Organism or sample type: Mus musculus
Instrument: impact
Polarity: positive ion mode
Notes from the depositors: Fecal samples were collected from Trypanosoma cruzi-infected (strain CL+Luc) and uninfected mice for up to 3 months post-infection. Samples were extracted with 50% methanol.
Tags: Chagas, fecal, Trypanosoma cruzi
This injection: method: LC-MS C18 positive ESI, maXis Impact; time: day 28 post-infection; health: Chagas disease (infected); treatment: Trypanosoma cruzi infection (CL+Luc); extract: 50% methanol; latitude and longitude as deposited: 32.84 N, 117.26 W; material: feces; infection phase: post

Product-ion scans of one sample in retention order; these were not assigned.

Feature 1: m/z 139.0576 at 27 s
93.050 ... 100
121.044 ... 55
137.050 ... 40
119.040 ... 20
110.040 ... 19
139.055 ... 14
95.065 ... 13
94.054 ... 8
120.042 ... 4
122.047 ... 4
97.045 ... 3
82.045 ... 3
92.030 ... 3
66.040 ... 3
81.050 ... 2

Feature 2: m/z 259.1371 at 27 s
84.087 ... 100
195.116 ... 50
213.130 ... 30
149.034 ... 19
170.086 ... 15
131.023 ... 13
168.106 ... 12
231.040 ... 11
130.055 ... 10
142.054 ... 8
130.091 ... 7
161.034 ... 7
114.058 ... 6
86.103 ... 6
203.046 ... 6
132.107 ... 5
122.100 ... 5
85.090 ... 5

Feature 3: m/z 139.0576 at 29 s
93.050 ... 100
137.050 ... 100
121.045 ... 53
110.040 ... 48
119.040 ... 40
139.055 ... 15
94.046 ... 15
95.066 ... 14
120.042 ... 8
82.046 ... 8
92.029 ... 7
111.043 ... 6
120.027 ... 4
122.045 ... 4
66.041 ... 3
68.057 ... 3
105.049 ... 2
112.045 ... 2

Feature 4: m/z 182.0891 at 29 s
91.059 ... 100
136.080 ... 74
119.054 ... 64
95.054 ... 49
123.049 ... 47
107.054 ... 21
147.049 ... 10
105.049 ... 10
118.070 ... 9
149.036 ... 8
131.024 ... 8
137.085 ... 8
92.063 ... 7
148.044 ... 5
109.069 ... 4
103.059 ... 4
96.057 ... 3
124.050 ... 3

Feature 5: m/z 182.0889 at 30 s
91.060 ... 100
136.080 ... 70
119.054 ... 61
123.049 ... 49
95.054 ... 43
107.054 ... 24
105.050 ... 15
118.069 ... 10
149.035 ... 7
137.084 ... 7
92.063 ... 7
131.024 ... 6
147.047 ... 5
120.058 ... 4
103.059 ... 4
148.044 ... 4
96.056 ... 3
124.051 ... 3

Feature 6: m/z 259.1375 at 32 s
84.087 ... 100
195.117 ... 42
213.127 ... 38
170.085 ... 17
168.105 ... 17
142.054 ... 13
114.060 ... 10
149.033 ... 10
86.101 ... 8
131.023 ... 7
231.039 ... 6
130.055 ... 6
85.088 ... 4
84.049 ... 4
210.989 ... 4
196.122 ... 4
132.105 ... 4
130.090 ... 4

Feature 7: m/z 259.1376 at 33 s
84.086 ... 100
195.117 ... 39
213.127 ... 35
168.106 ... 20
170.086 ... 19
114.059 ... 10
142.056 ... 9
86.102 ... 6
130.054 ... 5
122.102 ... 4
196.123 ... 4
131.023 ... 3
149.033 ... 3
214.131 ... 3
85.089 ... 3
134.101 ... 3
84.049 ... 2
231.040 ... 2

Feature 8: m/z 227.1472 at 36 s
149.112 ... 100
136.104 ... 74
135.098 ... 73
163.128 ... 50
209.132 ... 50
84.087 ... 49
163.062 ... 31
179.120 ... 30
110.074 ... 30
191.122 ... 29
162.062 ... 27
161.113 ... 25
137.110 ... 24
150.094 ... 22
107.065 ... 22
174.989 ... 22
100.082 ... 21
136.937 ... 21

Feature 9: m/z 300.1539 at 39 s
121.069 ... 100
150.095 ... 22
282.134 ... 21
136.066 ... 11
103.060 ... 10
110.076 ... 10
283.142 ... 8
91.058 ... 8
84.086 ... 8
70.070 ... 7
298.176 ... 7
210.088 ... 7
144.071 ... 7
199.073 ... 7
238.002 ... 7
154.065 ... 7
130.092 ... 6
152.072 ... 6

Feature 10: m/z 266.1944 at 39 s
136.066 ... 100
137.112 ... 79
221.169 ... 57
122.075 ... 30
84.086 ... 27
152.060 ... 24
166.076 ... 20
98.979 ... 19
144.053 ... 16
137.052 ... 16
116.992 ... 12
95.064 ... 10
222.172 ... 10
150.059 ... 9
130.091 ... 7
154.947 ... 7
216.994 ... 7
220.162 ... 7

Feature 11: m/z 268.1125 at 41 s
136.066 ... 100
137.112 ... 49
221.169 ... 47
266.189 ... 32
137.050 ... 22
110.077 ... 17
84.086 ... 15
152.061 ... 14
150.059 ... 12
222.173 ... 9
122.075 ... 8
144.051 ... 8
198.986 ... 8
205.174 ... 6
123.079 ... 5
116.989 ... 5
116.074 ... 5
176.081 ... 5

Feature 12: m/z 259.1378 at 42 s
84.086 ... 100
195.117 ... 41
213.127 ... 25
86.102 ... 24
84.051 ... 12
189.010 ... 11
100.027 ... 9
254.055 ... 9
130.091 ... 9
129.107 ... 9
170.088 ... 8
130.055 ... 8
171.004 ... 8
85.089 ... 7
114.059 ... 7
142.054 ... 7
122.101 ... 7
150.060 ... 6

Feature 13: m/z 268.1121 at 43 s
136.066 ... 100
221.168 ... 45
137.113 ... 34
152.061 ... 22
137.051 ... 21
266.190 ... 17
110.077 ... 17
84.086 ... 13
150.061 ... 9
216.998 ... 9
198.986 ... 7
123.060 ... 7
122.073 ... 6
126.097 ... 6
130.091 ... 5
222.170 ... 5
235.000 ... 5
138.057 ... 4

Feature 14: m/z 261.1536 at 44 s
84.086 ... 100
195.117 ... 36
86.101 ... 26
213.128 ... 19
130.056 ... 15
170.086 ... 13
84.050 ... 12
246.090 ... 10
168.105 ... 10
142.057 ... 8
130.090 ... 8
129.109 ... 7
122.093 ... 6
134.105 ... 6
98.980 ... 6
171.001 ... 6
85.088 ... 6
234.956 ... 5

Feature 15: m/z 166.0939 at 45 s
120.085 ... 100
103.059 ... 86
105.050 ... 12
93.075 ... 9
91.059 ... 7
121.089 ... 7
95.054 ... 6
104.062 ... 6
84.965 ... 5
77.045 ... 5
79.060 ... 4
107.054 ... 3

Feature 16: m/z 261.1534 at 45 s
84.086 ... 100
86.102 ... 37
195.117 ... 21
130.090 ... 18
246.089 ... 16
213.126 ... 15
170.086 ... 10
142.052 ... 9
130.055 ... 9
84.052 ... 8
254.056 ... 8
148.065 ... 7
202.103 ... 7
157.083 ... 6
214.130 ... 6
234.951 ... 6
119.065 ... 6
102.059 ... 6

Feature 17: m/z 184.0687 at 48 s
148.044 ... 100
91.060 ... 24
166.054 ... 18
97.973 ... 15
136.079 ... 14
113.967 ... 11
119.053 ... 11
123.048 ... 10
120.051 ... 7
138.059 ... 6
150.057 ... 6
174.987 ... 6
131.979 ... 6
84.087 ... 6
104.112 ... 6
107.054 ... 6
149.047 ... 5
115.982 ... 5

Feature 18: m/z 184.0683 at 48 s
148.044 ... 100
91.058 ... 22
97.974 ... 21
166.055 ... 14
113.969 ... 14
95.054 ... 10
131.979 ... 8
138.061 ... 8
126.060 ... 8
105.050 ... 8
136.079 ... 8
174.989 ... 8
120.050 ... 8
123.050 ... 7
119.056 ... 6
149.046 ... 6
98.981 ... 6
118.946 ... 6

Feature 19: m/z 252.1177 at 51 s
136.066 ... 100
137.051 ... 28
234.954 ... 13
149.075 ... 9
119.040 ... 9
118.070 ... 8
232.087 ... 8
84.086 ... 6
161.077 ... 6
193.065 ... 6
130.090 ... 5
163.056 ... 5
134.062 ... 4
186.080 ... 4
150.058 ... 4
120.087 ... 4
148.070 ... 4
208.061 ... 4

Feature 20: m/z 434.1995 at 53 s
169.102 ... 100
201.072 ... 53
392.180 ... 42
127.090 ... 31
289.174 ... 23
257.199 ... 20
374.171 ... 20
416.184 ... 20
306.134 ... 19
159.062 ... 19
323.156 ... 17
235.061 ... 17
393.184 ... 15
240.177 ... 14
120.084 ... 13
246.032 ... 13
417.169 ... 13
272.142 ... 13

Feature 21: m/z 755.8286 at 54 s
306.157 ... 100
307.161 ... 22
262.169 ... 19
699.286 ... 16
502.718 ... 14
129.059 ... 8
147.067 ... 8
523.250 ... 8
144.105 ... 7
162.115 ... 7
503.216 ... 6
183.091 ... 6
664.773 ... 6
711.956 ... 6
244.155 ... 6
274.131 ... 6
218.142 ... 5
165.080 ... 5

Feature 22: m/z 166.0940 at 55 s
120.085 ... 100
103.059 ... 74
105.049 ... 10
91.060 ... 8
121.089 ... 6
93.075 ... 6
79.060 ... 5
95.054 ... 5
104.063 ... 4
77.045 ... 4
119.077 ... 2
107.054 ... 2

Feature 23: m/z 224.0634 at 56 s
162.059 ... 100
144.049 ... 20
134.065 ... 16
116.055 ... 13
132.085 ... 6
163.062 ... 6
164.038 ... 5
84.086 ... 4
130.069 ... 4
89.045 ... 3
133.057 ... 2
184.977 ... 2

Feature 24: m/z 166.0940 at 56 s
120.085 ... 100
103.059 ... 73
105.050 ... 12
91.059 ... 8
93.075 ... 6
121.089 ... 6
95.054 ... 6
79.060 ... 5
104.062 ... 4
77.045 ... 4
119.078 ... 2

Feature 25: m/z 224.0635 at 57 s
162.059 ... 100
134.065 ... 22
144.050 ... 16
116.054 ... 11
164.038 ... 8
184.974 ... 5
106.070 ... 5
163.064 ... 5
132.085 ... 4
84.088 ... 4
174.988 ... 4
107.055 ... 3
117.059 ... 2
130.070 ... 2

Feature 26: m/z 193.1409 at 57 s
193.138 ... 100
149.111 ... 13
135.096 ... 11
175.126 ... 11
135.047 ... 8
136.105 ... 7
107.054 ... 7
165.070 ... 2
133.081 ... 2

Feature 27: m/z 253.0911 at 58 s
137.050 ... 100
136.066 ... 67
234.955 ... 57
149.075 ... 28
161.076 ... 23
118.070 ... 22
163.053 ... 22
193.064 ... 20
144.051 ... 16
84.086 ... 16
216.944 ... 10
120.085 ... 9
138.052 ... 8
198.935 ... 8
207.082 ... 8
130.091 ... 7
180.055 ... 7
119.039 ... 7

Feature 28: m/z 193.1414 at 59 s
135.097 ... 100
175.127 ... 62
149.112 ... 52
136.105 ... 42
135.048 ... 38
107.053 ... 36
84.086 ... 23
130.070 ... 19
146.072 ... 17
149.051 ... 17
110.076 ... 17
165.103 ... 14

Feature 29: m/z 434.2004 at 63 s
169.102 ... 100
201.073 ... 64
392.180 ... 38
127.091 ... 37
323.158 ... 32
183.116 ... 19
416.181 ... 16
374.169 ... 16
159.063 ... 16
289.172 ... 15
306.132 ... 15
272.145 ... 14
257.199 ... 13
240.172 ... 11
266.103 ... 11
235.061 ... 10
202.075 ... 10
267.185 ... 10

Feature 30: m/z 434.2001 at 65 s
169.101 ... 100
201.073 ... 72
392.182 ... 41
127.091 ... 34
323.159 ... 32
159.064 ... 24
257.200 ... 22
416.181 ... 22
289.172 ... 18
306.135 ... 17
374.169 ... 16
272.146 ... 16
235.059 ... 16
304.119 ... 14
240.174 ... 14
347.162 ... 12
375.159 ... 12
170.106 ... 11
